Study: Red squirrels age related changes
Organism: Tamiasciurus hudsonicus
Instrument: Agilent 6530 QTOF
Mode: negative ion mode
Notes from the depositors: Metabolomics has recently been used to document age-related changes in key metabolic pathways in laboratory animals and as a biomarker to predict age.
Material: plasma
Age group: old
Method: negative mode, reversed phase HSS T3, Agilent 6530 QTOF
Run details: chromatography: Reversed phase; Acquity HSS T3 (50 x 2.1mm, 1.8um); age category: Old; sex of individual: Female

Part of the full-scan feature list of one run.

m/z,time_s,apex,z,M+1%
428.126,113,1.4e3,1,26
841.207,113,1.3e3,1,34
96.960,113,8.1e3,-,-
129.019,113,4.6e3,-,-
327.030,113,4.1e3,1,18
625.122,113,3.1e3,1,34
427.915,113,1.8e3,-,-
429.912,113,1.7e3,-,-
619.106,113,1.5e3,-,-
403.049,114,3.6e3,-,-
160.045,115,4.4e3,-,-
410.132,115,2.1e3,-,-
143.048,116,1.4e3,-,-
324.072,117,7.1e3,-,-
255.822,117,3.1e3,-,-
257.819,117,3.0e3,-,-
210.038,117,1.3e3,-,-
164.944,118,2.3e3,-,-
207.052,118,1.3e3,-,-
160.059,121,1.9e3,-,-
164.942,122,2.4e3,-,-
157.012,122,2.4e3,-,-
210.074,122,1.3e3,-,-
146.981,123,1.7e3,-,-
180.972,125,1.7e3,-,-
205.839,125,1.7e3,-,-
203.056,127,3.4e3,-,-
131.035,127,4.7e3,1,11
251.077,128,1.8e3,-,-
145.050,129,7.1e3,1,12
87.009,129,1.4e3,-,-
275.066,129,2.9e3,-,-
164.941,129,2.0e3,-,-
265.038,130,1.5e3,-,-
210.037,133,1.3e3,-,-
265.035,134,1.8e3,-,-
190.050,134,6.7e3,-,-
275.064,134,4.1e3,1,20
295.100,135,1.5e3,-,-
185.042,138,2.1e3,-,-
133.050,139,1.4e3,-,-
172.998,140,3.3e3,-,-
253.069,140,1.5e3,-,-
174.992,141,1.7e3,-,-
183.027,142,6.0e3,-,-
146.983,144,1.4e3,-,-
153.031,144,1.7e3,-,-
207.836,146,1.7e3,-,-
174.956,146,4.7e3,-,-
178.977,147,1.7e3,-,-
197.023,149,1.6e3,-,-
188.092,150,1.7e3,-,-
292.139,150,1.6e3,-,-
328.114,150,1.4e3,-,-
275.056,150,1.4e3,-,-
215.033,150,8.3e3,1,10
289.944,150,5.0e3,-,-
419.047,150,2.3e3,-,-
207.050,150,1.9e3,-,-
237.065,150,1.7e3,-,-
129.018,150,1.4e3,-,-
344.134,151,3.4e3,-,-
291.942,151,3.0e3,-,-
290.013,151,1.8e3,-,-
135.029,151,1.4e3,-,-
233.062,151,3.4e3,-,-
300.046,151,2.7e3,-,-
257.077,151,2.1e3,-,-
439.102,151,1.4e3,-,-
295.051,152,4.1e3,-,-
303.075,152,1.4e3,-,-
294.036,152,3.0e3,-,-
422.156,152,2.2e3,1,28
207.047,152,1.6e3,-,-
175.060,152,1.4e3,-,-
304.110,152,1.3e3,-,-
224.028,153,3.3e3,-,-
352.134,153,2.6e3,-,-
284.012,153,1.9e3,-,-
245.113,153,2.3e3,-,-
429.076,153,1.7e3,-,-
310.001,153,1.4e3,-,-
419.117,154,3.2e3,-,-
445.120,154,2.8e3,1,24
329.149,154,1.9e3,1,27
538.193,154,1.6e3,1,32
170.009,154,1.3e3,-,-
222.030,154,8.6e3,1,15
564.193,154,7.0e3,1,33
712.221,154,3.4e3,1,43
413.104,154,2.4e3,1,25
109.029,154,1.4e3,-,-
324.913,154,1.4e3,-,-
260.059,155,4.2e3,1,20
147.047,155,2.9e3,1,16
200.048,155,2.3e3,-,-
583.117,155,1.9e3,1,42
326.910,155,1.3e3,-,-
267.077,155,1.3e3,-,-
237.065,155,2.0e3,-,-
304.115,155,1.5e3,-,-
225.055,155,1.4e3,-,-
409.092,155,1.4e3,-,-
301.059,156,1.5e3,-,-
59.014,156,1.4e3,-,-
185.043,156,1.3e3,-,-
171.065,157,3.2e3,-,-
309.108,157,1.9e3,-,-
141.016,158,1.3e3,-,-
225.059,159,1.8e3,-,-
120.997,160,1.8e3,-,-
164.938,162,1.5e3,-,-
178.978,164,1.6e3,-,-
174.956,166,4.4e3,-,-
430.156,166,1.4e3,-,-
313.057,167,1.6e3,-,-
157.011,168,1.4e3,-,-
277.059,170,5.8e3,1,15
257.819,170,2.5e3,-,-
287.088,170,4.2e3,1,15
241.083,170,1.6e3,-,-
236.096,171,2.6e3,-,-
178.977,171,2.1e3,-,-
162.839,173,8.0e3,1,6
309.109,173,1.7e3,-,-
447.065,173,2.5e3,-,-
383.871,173,1.3e3,-,-
223.028,174,6.8e3,1,17
291.016,174,6.2e3,-,-
259.004,174,3.9e3,-,-
255.822,174,2.6e3,-,-
261.001,174,1.7e3,-,-
348.900,174,1.7e3,-,-
87.045,174,1.5e3,-,-
350.898,174,1.3e3,-,-
385.867,174,1.3e3,-,-
73.030,174,3.8e3,-,-
280.987,174,3.4e3,-,-
205.839,175,2.1e3,-,-
190.928,176,1.6e3,-,-
164.937,179,1.4e3,-,-
145.051,180,2.2e3,-,-
161.080,181,3.5e3,-,-
156.066,182,1.7e3,-,-
207.050,183,1.5e3,-,-
59.015,183,1.9e3,-,-
130.087,184,2.3e3,-,-
242.940,184,1.3e3,-,-
612.310,184,6.5e3,1,26
144.103,184,1.6e3,-,-
461.094,185,6.8e3,1,23
185.043,185,3.9e3,-,-
175.012,185,2.2e3,-,-
217.029,185,1.3e3,-,-
313.061,186,1.5e3,-,-
173.995,187,1.3e3,-,-
207.836,190,1.7e3,-,-
242.944,191,1.3e3,-,-
212.056,192,1.3e3,-,-
149.025,193,1.3e3,-,-
164.931,194,1.5e3,-,-
102.956,194,1.3e3,-,-
140.986,195,2.9e3,-,-
207.051,198,1.5e3,-,-
286.090,203,5.4e3,1,11
437.214,203,2.1e3,1,23
254.080,203,6.2e3,-,-
276.062,203,3.2e3,-,-
256.078,203,2.3e3,1,22
212.002,205,3.0e3,-,-
313.056,205,1.9e3,-,-
176.038,206,3.8e3,1,17
180.972,207,1.5e3,-,-
212.054,207,2.8e3,-,-
174.956,208,5.0e3,-,-
194.046,210,3.4e3,-,-
207.050,211,1.3e3,-,-
185.043,213,7.2e3,-,-
257.100,213,3.6e3,-,-
71.051,213,2.6e3,-,-
175.014,213,4.7e3,-,-
247.013,213,1.3e3,-,-
241.919,215,1.4e3,-,-
235.017,215,1.4e3,-,-
167.032,216,5.9e3,1,12
213.038,216,4.5e3,-,-
313.090,216,2.6e3,-,-
335.068,216,1.4e3,-,-
461.094,216,8.7e3,1,23
285.096,216,4.7e3,1,21
203.009,216,3.6e3,1,10
181.027,216,2.2e3,-,-
345.123,217,2.3e3,-,-
483.081,217,1.8e3,1,19
309.144,217,1.4e3,-,-
343.126,217,3.7e3,-,-
237.044,217,1.6e3,-,-
289.096,218,1.9e3,-,-
393.107,219,2.8e3,1,26
303.070,219,2.3e3,-,-
